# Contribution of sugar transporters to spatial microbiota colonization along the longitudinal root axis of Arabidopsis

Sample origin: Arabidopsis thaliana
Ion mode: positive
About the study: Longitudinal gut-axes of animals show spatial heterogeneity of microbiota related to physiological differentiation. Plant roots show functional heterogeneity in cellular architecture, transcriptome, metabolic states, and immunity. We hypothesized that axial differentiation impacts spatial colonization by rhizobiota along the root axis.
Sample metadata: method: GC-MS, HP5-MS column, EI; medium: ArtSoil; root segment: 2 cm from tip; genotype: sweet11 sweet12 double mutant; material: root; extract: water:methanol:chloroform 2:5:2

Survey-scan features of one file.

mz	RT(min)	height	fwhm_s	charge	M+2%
487.1	19.13	3.2e3	2	-	-
473.0	19.13	3.1e3	2	-	-
491.1	19.13	3.1e3	2	1	16
386.9	19.13	2.6e3	1	1	-
549.1	19.13	2.2e3	2	1	-
534.0	19.13	2.1e3	1	-	-
189.0	19.13	2.1e3	2	-	-
488.1	19.13	2.0e3	2	-	-
518.9	19.13	1.9e3	1	1	-
324.0	19.13	1.7e3	1	-	-
178.9	19.13	1.7e3	2	1	-
345.0	19.13	1.6e3	2	-	-
249.9	19.13	1.5e3	2	-	-
194.0	19.13	1.4e3	2	-	-
533.0	19.14	3.5e3	2	-	-
537.0	19.14	2.1e3	2	1	21
595.0	19.14	1.9e3	2	-	-
204.0	19.25	1.5e3	4	-	-
371.3	19.34	3.2e3	2	1	-
221.1	19.51	1.2e4	2	1	14
295.1	19.51	6.8e3	2	1	20
369.1	19.51	3.8e3	2	-	-
355.0	19.51	2.8e3	2	1	26
246.0	19.51	2.1e3	1	1	13
370.1	19.51	1.9e3	1	-	-
186.1	19.52	6.2e3	2	1	10
218.0	19.52	2.0e3	2	-	-
232.1	19.52	1.8e3	1	1	-
117.0	19.58	2.3e3	2	-	-
397.3	19.59	1.4e3	1	1	-
145.0	19.59	1.4e3	1	-	-
204.0	19.60	1.7e3	2	-	-
204.1	19.67	2.8e3	2	-	-
129.0	19.70	2.9e3	2	-	-
221.0	19.76	5.4e3	2	1	16
129.0	19.77	3.2e3	2	-	-
115.0	19.96	2.5e3	2	-	-
109.0	19.96	2.2e3	2	-	-
141.0	19.96	2.2e3	2	-	-
117.0	19.96	1.3e4	2	-	-
229.1	19.96	1.1e4	2	-	-
257.1	19.96	1.0e4	2	1	-
231.1	19.96	9.6e3	2	-	-
143.0	19.96	6.9e3	2	1	-
215.0	19.96	5.3e3	2	-	-
163.0	19.96	4.6e3	2	-	-
463.0	19.96	4.0e3	2	-	-
306.1	19.96	3.6e3	2	-	-
232.1	19.96	3.2e3	2	-	-
119.0	19.96	3.1e3	3	-	-
241.0	19.96	3.1e3	2	-	-
183.0	19.96	3.1e3	2	-	-
101.0	19.96	3.0e3	2	-	-
255.0	19.96	2.9e3	2	1	-
142.0	19.96	2.7e3	2	-	-
116.0	19.96	2.4e3	2	-	-
292.1	19.96	2.1e3	2	-	-
307.1	19.96	2.0e3	2	1	-
303.1	19.96	1.9e3	2	-	-
201.0	19.96	1.8e3	2	-	-
173.0	19.96	1.8e3	2	-	-
181.0	19.96	1.7e3	2	-	-
164.9	19.96	1.5e3	3	-	-
242.0	19.96	1.4e3	2	-	-
399.0	19.96	1.3e4	2	-	-
145.1	19.96	1.2e4	2	-	-
157.0	19.96	8.9e3	2	1	22
206.1	19.96	8.8e3	2	-	-
203.0	19.96	7.1e3	2	-	-
155.0	19.96	6.9e3	2	-	-
305.1	19.96	6.6e3	2	-	-
280.1	19.96	6.5e3	2	-	-
259.1	19.96	6.1e3	2	1	16
345.1	19.96	5.9e3	2	1	-
177.0	19.96	4.9e3	2	-	-
247.1	19.96	4.5e3	2	1	-
347.1	19.96	3.9e3	2	1	25
473.0	19.96	3.9e3	2	1	-
323.0	19.96	3.9e3	2	1	-
87.0	19.96	3.8e3	2	-	-
450.2	19.96	3.6e3	2	-	-
190.1	19.96	3.3e3	2	-	-
227.0	19.96	3.3e3	2	-	-
233.0	19.96	3.3e3	2	-	-
235.1	19.96	3.2e3	2	-	-
132.0	19.96	3.0e3	2	-	-
435.2	19.96	3.0e3	2	-	-
89.0	19.96	2.9e3	2	-	-
533.0	19.96	2.9e3	2	1	-
81.0	19.96	2.7e3	2	-	-
161.0	19.96	2.6e3	2	-	-
118.0	19.96	2.4e3	2	-	-
317.1	19.96	2.3e3	2	-	-
383.0	19.96	2.3e3	2	1	-
373.1	19.96	2.3e3	1	1	24
464.0	19.96	2.2e3	2	1	25
102.1	19.96	2.1e3	2	-	-
299.0	19.96	1.9e3	2	1	-
595.0	19.96	1.9e3	1	1	-
397.0	19.96	1.6e3	2	-	-
294.1	19.96	1.5e3	2	-	-
249.9	19.96	1.5e3	2	-	-
304.1	19.96	1.5e3	2	-	-
153.0	19.96	1.4e3	2	-	-
139.0	19.96	1.4e3	2	-	-
419.0	19.96	1.4e3	2	-	-
339.0	19.97	1.3e4	2	1	-
461.0	19.97	1.0e4	2	1	-
489.1	19.97	1.0e4	2	1	-
475.0	19.97	9.0e3	2	1	-
413.1	19.97	6.9e3	2	-	-
459.0	19.97	6.8e3	2	1	-
535.0	19.97	6.2e3	2	1	-
400.0	19.97	5.8e3	2	-	-
291.1	19.97	5.1e3	2	-	-
353.1	19.97	4.8e3	2	-	-
578.2	19.97	4.7e3	2	-	-
249.0	19.97	4.5e3	2	-	-
250.9	19.97	4.2e3	2	-	-
491.1	19.97	3.6e3	2	1	14
293.1	19.97	3.6e3	2	-	-
579.1	19.97	3.5e3	1	1	24
414.0	19.97	3.3e3	1	-	-
487.1	19.97	3.3e3	2	1	-
477.0	19.97	3.2e3	2	1	19
443.1	19.97	3.0e3	2	1	-
563.1	19.97	2.7e3	2	-	-
537.0	19.97	2.5e3	2	1	22
199.0	19.97	2.2e3	2	1	-
310.9	19.97	2.2e3	2	1	-
263.0	19.97	2.2e3	2	-	-
427.1	19.97	2.2e3	1	-	-
549.0	19.97	2.2e3	2	1	-
113.0	19.97	2.1e3	2	-	-
386.9	19.97	2.1e3	2	1	-
178.9	19.97	2.0e3	2	-	-
175.0	19.97	1.9e3	2	-	-
85.0	19.97	1.8e3	2	-	-
519.0	19.97	1.8e3	2	1	-
405.0	19.97	1.7e3	3	1	-
195.0	19.97	1.7e3	3	-	-
251.9	19.97	1.5e3	2	-	-
151.0	19.97	1.4e3	2	-	-
289.1	19.97	1.4e3	2	-	-
565.1	19.97	1.4e3	2	1	18
577.2	19.97	7.0e3	2	-	-
385.0	19.97	4.3e3	2	1	-
156.0	19.97	2.3e3	2	-	-
564.1	19.97	1.8e3	2	-	-
457.0	19.97	1.4e3	2	-	-
197.0	19.98	2.2e3	2	-	-
201.2	20.01	6.9e3	2	1	-
213.1	20.01	3.7e3	2	1	-
97.0	20.01	2.8e3	2	-	-
98.0	20.01	2.5e3	1	-	-
143.0	20.01	2.3e3	2	-	-
70.0	20.01	2.1e3	2	-	-
229.1	20.01	1.6e3	1	-	-
313.2	20.02	5.0e3	2	1	-
329.2	20.02	4.0e3	2	1	-
83.0	20.02	3.8e3	1	-	-
111.0	20.02	3.2e3	2	-	-
71.1	20.02	3.0e3	2	-	-
247.1	20.02	2.9e3	2	1	-
95.1	20.02	2.7e3	1	-	-
85.0	20.02	2.3e3	2	-	-
131.9	20.02	2.3e3	2	-	-
159.0	20.02	2.1e3	2	-	-
139.1	20.02	2.0e3	2	-	-
215.0	20.02	1.9e3	2	-	-
297.2	20.02	1.8e3	2	1	-
84.0	20.02	1.6e3	2	-	-
99.0	20.02	1.5e3	2	-	-
113.0	20.02	1.5e3	2	-	-
469.3	20.02	1.5e3	1	1	-
112.1	20.02	1.5e3	2	-	-
246.1	20.02	1.7e3	2	-	-
82.0	20.02	1.6e3	2	-	-
204.1	20.04	1.4e3	2	-	-
139.1	20.10	3.1e3	2	-	-
70.1	20.10	2.7e3	2	-	-
229.1	20.10	2.4e3	2	-	-
123.0	20.10	2.0e3	2	-	-
67.0	20.10	1.9e3	2	-	-
201.1	20.10	9.4e3	2	1	-
131.0	20.10	8.3e3	2	-	-
313.2	20.10	8.3e3	2	1	13
329.2	20.10	6.4e3	2	1	-
213.1	20.10	5.2e3	2	1	-
71.1	20.10	4.7e3	2	-	-
145.1	20.10	4.4e3	2	-	-
97.0	20.10	4.1e3	2	-	-
95.1	20.10	3.8e3	2	-	-
98.1	20.10	3.8e3	2	-	-
143.0	20.10	3.5e3	2	-	-
247.1	20.10	3.2e3	2	1	-
231.1	20.10	2.7e3	2	1	-
81.0	20.10	2.5e3	2	-	-
91.0	20.10	2.5e3	3	-	-
246.1	20.10	2.3e3	2	-	-
